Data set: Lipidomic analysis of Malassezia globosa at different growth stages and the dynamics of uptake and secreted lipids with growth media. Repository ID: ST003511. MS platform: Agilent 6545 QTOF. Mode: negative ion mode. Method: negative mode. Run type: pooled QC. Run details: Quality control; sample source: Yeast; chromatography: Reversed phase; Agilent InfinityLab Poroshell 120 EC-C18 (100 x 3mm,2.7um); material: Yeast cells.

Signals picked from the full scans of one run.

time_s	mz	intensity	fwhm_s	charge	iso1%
325	223.798	1.5e3	7	-	-
325	155.874	1.1e3	7	-	-
328	125.900	3.0e3	4	-	-
329	130.996	2.1e3	4	-	-
329	119.025	1.2e3	3	-	-
329	159.023	1.1e3	2	-	-
330	129.021	1.3e3	4	-	-
331	277.218	2.2e3	4	-	-
331	221.023	1.2e3	2	-	-
331	115.920	1.1e3	2	-	-
332	116.025	1.9e3	2	-	-
333	171.832	1.3e3	9	-	-
334	207.010	1.0e3	4	-	-
335	105.017	1.5e3	4	-	-
335	146.966	1.1e3	5	-	-
337	247.023	1.2e3	6	-	-
337	187.003	1.3e3	5	-	-
337	264.966	1.2e3	2	-	-
339	176.020	1.2e3	1	-	-
340	220.027	1.2e3	6	-	-
341	105.017	1.2e3	2	-	-
345	121.041	1.0e3	8	-	-
347	227.203	1.5e3	4	-	-
348	255.234	1.8e3	2	-	-
351	113.003	1.4e3	14	-	-
352	109.041	1.3e3	8	-	-
352	175.022	1.1e3	2	-	-
353	793.497	1.3e3	6	-	-
353	881.549	1.1e3	4	1	48
354	132.020	1.1e3	4	-	-
354	837.525	1.0e3	5	-	-
354	749.471	1.0e3	6	-	-
355	403.282	1.1e3	4	-	-
355	454.297	1.1e3	5	-	-
355	428.303	1.5e3	4	1	29
355	384.294	1.4e3	4	-	-
355	341.310	1.1e3	3	-	-
356	408.275	1.6e3	4	-	-
356	425.265	1.3e3	3	-	-
356	366.284	1.2e3	3	-	-
357	401.292	2.3e3	3	1	28
357	255.233	1.1e3	3	-	-
357	155.874	1.1e3	3	-	-
357	354.303	1.1e3	4	-	-
359	246.026	1.3e3	5	-	-
360	221.025	1.0e3	14	-	-
361	168.836	2.6e3	6	-	-
361	157.015	2.7e3	14	-	-
361	446.322	1.1e3	4	-	-
361	174.828	1.5e3	7	-	-
362	119.025	1.5e3	2	-	-
362	161.004	1.0e3	5	-	-
363	129.021	1.4e3	3	-	-
363	174.025	1.4e3	4	-	-
363	490.348	1.3e3	4	-	-
365	753.503	1.1e3	4	1	63
366	165.979	2.3e3	4	-	-
366	504.204	1.0e3	3	-	-
366	709.478	1.6e3	3	-	-
366	577.398	3.0e3	4	1	34
366	665.450	2.6e3	4	1	47
369	116.025	1.3e3	4	-	-
370	156.014	1.1e3	16	-	-
370	177.017	1.6e3	4	-	-
371	221.024	1.1e3	4	-	-
373	105.017	1.5e3	6	-	-
373	109.041	1.5e3	7	-	-
375	371.263	2.0e3	3	-	-
375	325.257	1.8e3	4	1	19
375	415.270	1.6e3	3	-	-
376	246.027	1.1e3	5	-	-
376	385.259	1.1e3	4	-	-
376	414.274	1.6e3	5	-	-
376	429.266	1.1e3	3	-	-
376	413.272	2.2e3	5	-	-
376	412.275	1.7e3	4	-	-
376	457.280	1.2e3	4	-	-
377	176.020	1.1e3	2	-	-
377	190.019	1.1e3	4	-	-
378	201.023	1.6e3	6	-	-
379	161.005	1.1e3	7	-	-
379	112.007	1.4e3	2	-	-
380	175.021	1.5e3	11	-	-
380	128.999	1.2e3	3	-	-
380	303.234	1.0e3	2	-	-
380	105.017	1.7e3	3	-	-
381	174.007	1.9e3	8	-	-
381	822.591	1.1e3	5	1	72
381	219.029	1.3e3	7	-	-
381	380.318	1.2e3	3	-	-
382	147.009	1.4e3	14	-	-
382	175.004	2.4e3	7	-	-
383	249.021	1.8e3	20	-	-
385	429.269	2.5e3	4	1	31
385	428.319	1.3e3	4	1	43
385	139.007	1.1e3	3	-	-
385	223.029	1.6e3	5	-	-
385	255.234	1.2e3	4	-	-
385	428.272	1.2e3	3	-	-
385	728.549	1.1e3	3	-	-
385	165.041	1.1e3	5	-	-
386	409.280	2.0e3	3	-	-
386	423.295	1.8e3	4	1	38
386	115.920	1.3e3	6	-	-
386	293.179	2.3e3	4	1	21
386	265.149	1.8e3	2	-	-
386	253.219	1.7e3	4	-	-
386	337.207	1.3e3	3	-	-
386	395.264	1.1e3	3	-	-
386	421.229	1.6e3	4	1	36
387	340.205	2.0e3	3	-	-
387	313.219	1.2e3	4	-	-
387	239.060	1.9e3	5	-	-
389	147.008	1.3e3	3	-	-
390	822.590	1.4e3	3	-	-
390	230.014	1.1e3	4	-	-
390	187.004	1.4e3	8	-	-
391	221.025	1.3e3	3	-	-
391	246.026	1.2e3	6	-	-
391	354.303	2.6e3	3	1	30
392	486.313	1.4e3	7	-	-
392	247.025	1.4e3	7	-	-
392	982.990	2.2e3	6	1	37
393	105.017	1.4e3	4	-	-
393	232.012	1.3e3	5	-	-
393	249.021	1.6e3	7	-	-
393	235.023	1.1e3	5	-	-
393	186.007	1.5e3	5	-	-
393	174.025	1.2e3	7	-	-
394	201.023	2.1e3	5	-	-
394	175.004	2.5e3	7	-	-
394	233.009	1.7e3	3	-	-
394	248.024	1.9e3	6	-	-
394	262.039	1.1e3	4	-	-
394	149.005	1.1e3	5	-	-
395	157.016	3.0e3	4	-	-
395	174.007	1.9e3	7	-	-
395	515.322	1.3e3	11	1	36
395	115.921	1.5e3	10	-	-
396	514.283	2.0e3	2	-	-
396	340.204	1.4e3	7	-	-
396	337.207	1.4e3	8	-	-
396	485.329	2.5e3	3	1	32
396	542.283	2.0e3	3	-	-
396	427.289	1.9e3	3	-	-
396	487.288	1.9e3	3	-	-
396	502.281	1.6e3	2	-	-
396	265.149	1.6e3	3	-	-
396	486.274	1.1e3	2	-	-
396	503.282	1.0e3	4	1	54
397	514.274	2.9e3	2	-	-
397	783.547	2.6e3	2	1	51
397	293.179	2.6e3	4	-	-
397	375.277	2.1e3	2	-	-
397	543.281	2.1e3	3	1	47
397	421.228	1.6e3	3	-	-
397	395.265	1.6e3	2	-	-
397	223.029	1.5e3	5	-	-
397	531.297	1.3e3	4	-	-
397	530.298	1.3e3	3	-	-
397	309.175	1.3e3	2	-	-
397	459.278	1.3e3	3	-	-
397	810.545	1.2e3	2	-	-
397	488.287	1.2e3	4	-	-
397	437.311	1.1e3	3	-	-
397	158.976	1.1e3	5	-	-
397	727.537	1.1e3	2	-	-
397	513.327	1.0e3	5	-	-
397	515.274	3.1e3	3	-	-
397	475.272	2.6e3	4	1	24
397	423.295	2.5e3	3	1	32
397	489.280	2.2e3	4	-	-
397	409.280	2.1e3	4	1	33
397	782.550	2.1e3	3	-	-
397	811.542	1.8e3	2	1	58
397	738.541	1.7e3	2	-	-
397	755.551	1.7e3	2	1	68
397	781.557	1.5e3	3	-	-
397	754.553	1.5e3	2	-	-
397	809.544	1.4e3	3	-	-
397	449.285	1.3e3	3	-	-
397	827.536	1.2e3	3	1	67
397	499.274	1.1e3	3	-	-
397	458.280	1.1e3	3	-	-
397	441.288	1.0e3	4	-	-
397	414.274	2.8e3	2	-	-
397	500.274	2.7e3	3	-	-
397	484.332	2.0e3	3	-	-
397	335.013	1.5e3	2	-	-
397	159.026	1.3e3	8	-	-
397	502.275	1.3e3	4	-	-
397	253.218	1.1e3	5	-	-
397	158.032	1.0e3	3	-	-
398	255.234	2.0e3	4	-	-
398	498.276	1.2e3	4	-	-
398	312.172	1.1e3	8	-	-
398	139.007	1.8e3	4	-	-
398	486.290	1.5e3	3	-	-
398	313.219	1.2e3	5	-	-
398	182.988	2.3e3	6	-	-
398	663.504	1.3e3	3	1	51
399	439.251	1.7e3	3	-	-
399	438.254	1.5e3	4	-	-
399	440.253	1.1e3	4	-	-
400	455.246	1.2e3	3	-	-
400	239.060	2.0e3	2	-	-
400	417.323	1.3e3	5	-	-
400	303.234	1.6e3	6	-	-
400	482.261	1.3e3	4	-	-
400	116.026	1.2e3	2	-	-
401	483.259	1.5e3	4	-	-
401	467.247	1.4e3	3	-	-
401	168.836	1.7e3	23	-	-
401	190.019	1.5e3	2	-	-
401	104.021	1.0e3	7	-	-
402	109.041	1.3e3	2	-	-
404	650.133	1.4e3	2	-	-
404	203.035	1.1e3	1	-	-
404	649.130	1.7e3	3	-	-
404	677.145	1.1e3	3	-	-
405	223.028	1.3e3	4	-	-
405	313.080	1.1e3	4	-	-
405	239.060	1.8e3	2	-	-
406	728.548	1.0e3	3	1	48
406	175.003	3.1e3	33	-	-
407	174.025	1.8e3	4	-	-
407	248.025	2.0e3	7	-	-
408	130.000	3.0e3	33	-	-
409	132.924	1.1e3	3	-	-
410	515.323	1.7e3	31	-	-
411	104.997	1.6e3	2	-	-
411	955.972	1.8e3	13	-	-
411	132.013	1.7e3	18	-	-
412	394.334	1.9e3	4	1	33
412	167.837	1.1e3	3	-	-
413	186.007	1.8e3	10	-	-
413	112.007	1.5e3	4	-	-
414	190.019	1.5e3	2	-	-
415	159.025	1.0e3	1	-	-
415	148.007	1.1e3	4	-	-
416	234.026	1.0e3	4	-	-
416	113.003	1.4e3	10	-	-
416	267.233	2.1e3	3	-	-
416	159.022	1.0e3	2	-	-
417	218.031	1.8e3	9	-	-
417	219.029	1.4e3	38	-	-
418	514.326	1.1e3	11	-	-
418	561.381	1.1e3	3	-	-
419	146.012	1.9e3	4	-	-
421	191.016	1.6e3	3	-	-
422	174.007	2.8e3	5	-	-
422	488.314	1.8e3	4	-	-
423	305.250	2.9e3	3	1	24
423	129.021	1.6e3	3	-	-
425	232.013	1.7e3	17	-	-
425	143.902	1.7e3	1	-	-
425	246.027	1.2e3	12	-	-
426	471.383	1.0e3	2	-	-
426	635.133	2.4e3	3	1	46
426	634.134	1.7e3	2	-	-
426	663.146	1.4e3	2	1	39
427	146.012	1.1e3	9	-	-
427	149.004	1.1e3	3	-	-
428	982.990	2.3e3	28	-	-
428	235.023	1.2e3	3	-	-
428	305.251	1.1e3	2	-	-
428	249.021	2.0e3	3	-	-
428	174.828	1.4e3	2	-	-
429	147.009	1.7e3	11	-	-
429	724.517	1.6e3	3	1	68
431	125.900	1.2e3	7	-	-
431	128.998	1.3e3	8	-	-
432	173.010	1.6e3	3	-	-
432	201.022	2.2e3	6	-	-
432	531.318	1.1e3	3	-	-
433	233.009	2.1e3	10	-	-
433	156.014	1.2e3	3	-	-
434	175.021	2.1e3	5	-	-
434	247.025	1.9e3	6	-	-
434	486.313	1.9e3	26	-	-
434	104.997	1.5e3	5	-	-
434	128.002	1.1e3	4	-	-
436	187.004	2.2e3	13	-	-
436	517.377	1.1e3	3	-	-
436	103.002	1.3e3	3	-	-
437	190.019	1.6e3	5	-	-
437	105.017	1.5e3	4	-	-
438	104.021	1.0e3	7	-	-
438	239.060	2.7e3	5	-	-
438	417.323	2.5e3	6	1	31
438	223.029	2.2e3	5	-	-
438	459.295	1.3e3	5	-	-
439	306.253	1.5e3	3	-	-
439	481.334	1.3e3	4	-	-
439	429.268	1.1e3	5	-	-
439	430.334	1.1e3	3	1	36
439	712.554	1.5e3	3	1	46
439	395.264	2.4e3	3	-	-
439	458.261	2.1e3	6	-	-
439	674.501	1.6e3	3	-	-
440	625.487	3.1e3	2	1	44
440	256.254	2.7e3	3	-	-
440	297.154	2.6e3	3	1	20
440	130.996	2.3e3	2	-	-
440	373.242	2.3e3	3	1	23
440	413.258	2.2e3	3	-	-
440	313.218	2.0e3	5	-	-
440	443.247	1.9e3	3	1	38
440	669.496	1.7e3	2	-	-
440	355.159	1.7e3	2	1	30
440	431.263	1.5e3	2	-	-
440	439.344	1.3e3	2	-	-
440	431.247	1.3e3	2	-	-
440	442.250	1.3e3	3	-	-
440	388.255	1.3e3	2	-	-
440	435.296	1.2e3	3	-	-
440	430.252	1.2e3	3	-	-
440	401.237	1.2e3	2	-	-
440	253.218	1.1e3	5	-	-
440	641.482	1.1e3	2	-	-
440	449.312	1.1e3	3	-	-
440	381.248	1.0e3	3	-	-
440	421.228	3.1e3	3	1	23
440	459.259	2.9e3	3	1	25
440	386.242	2.4e3	3	-	-
440	596.477	2.1e3	2	-	-
440	133.012	2.0e3	4	-	-
440	624.490	2.0e3	2	-	-
440	309.174	1.9e3	3	-	-
440	115.920	1.9e3	9	-	-
440	301.239	1.9e3	4	-	-
440	457.300	1.8e3	4	-	-
440	321.213	1.5e3	3	-	-
440	256.268	1.5e3	4	-	-
440	139.007	1.4e3	4	-	-
440	668.496	1.4e3	2	-	-
440	341.233	1.4e3	2	-	-
440	368.319	1.4e3	3	-	-
440	353.201	1.4e3	3	-	-
440	389.254	1.3e3	4	-	-
440	239.096	1.2e3	3	-	-
440	275.169	1.2e3	3	-	-
440	793.714	1.2e3	2	1	44
440	473.284	1.1e3	5	-	-
440	693.475	1.1e3	2	-	-
440	639.503	1.0e3	3	-	-
440	343.249	1.0e3	3	-	-
440	381.233	2.9e3	3	1	24
440	323.222	2.9e3	3	1	23
440	451.293	1.9e3	4	1	43
440	457.264	1.4e3	4	-	-
440	640.483	1.3e3	2	-	-
440	443.302	1.1e3	3	-	-
440	665.462	1.0e3	2	-	-
441	745.612	2.7e3	4	1	51
441	451.327	2.5e3	4	-	-
441	281.250	1.8e3	5	-	-
441	463.326	1.0e3	4	-	-
441	667.534	1.0e3	3	1	49
441	473.311	1.2e3	5	-	-
441	355.287	1.1e3	2	-	-
441	313.079	1.8e3	5	-	-
441	299.028	1.8e3	2	-	-
441	489.279	1.5e3	5	-	-
442	416.326	1.2e3	5	-	-
442	165.041	2.2e3	3	-	-
442	109.041	1.6e3	3	-	-
443	132.923	1.8e3	2	-	-
445	247.026	1.4e3	2	-	-
445	175.003	2.6e3	8	-	-
445	201.022	1.6e3	7	-	-
445	249.021	1.4e3	8	-	-
446	982.990	1.9e3	8	1	27
446	187.004	1.7e3	6	-	-
446	175.021	1.5e3	5	-	-
446	248.025	1.4e3	6	-	-
446	232.013	1.3e3	6	-	-
446	132.868	2.8e3	10	-	-
447	514.326	1.7e3	9	-	-
447	113.003	1.5e3	9	-	-
447	130.000	2.0e3	9	-	-
448	157.015	2.7e3	9	-	-
448	246.026	1.1e3	8	-	-
448	247.023	1.1e3	2	-	-
448	233.009	1.8e3	7	-	-
448	168.836	1.3e3	9	-	-
449	174.007	2.7e3	8	-	-
449	700.519	2.3e3	2	1	49
449	220.028	1.0e3	5	-	-
449	486.313	2.2e3	8	-	-
450	515.323	2.2e3	8	1	40
450	186.008	1.5e3	4	-	-
451	284.268	1.4e3	2	-	-
451	327.292	2.5e3	3	1	30
451	133.011	2.4e3	12	-	-
451	416.327	1.4e3	4	-	-
452	239.060	3.0e3	6	-	-
452	473.283	1.3e3	4	-	-
452	452.331	1.7e3	4	1	28
452	489.281	1.4e3	4	1	46
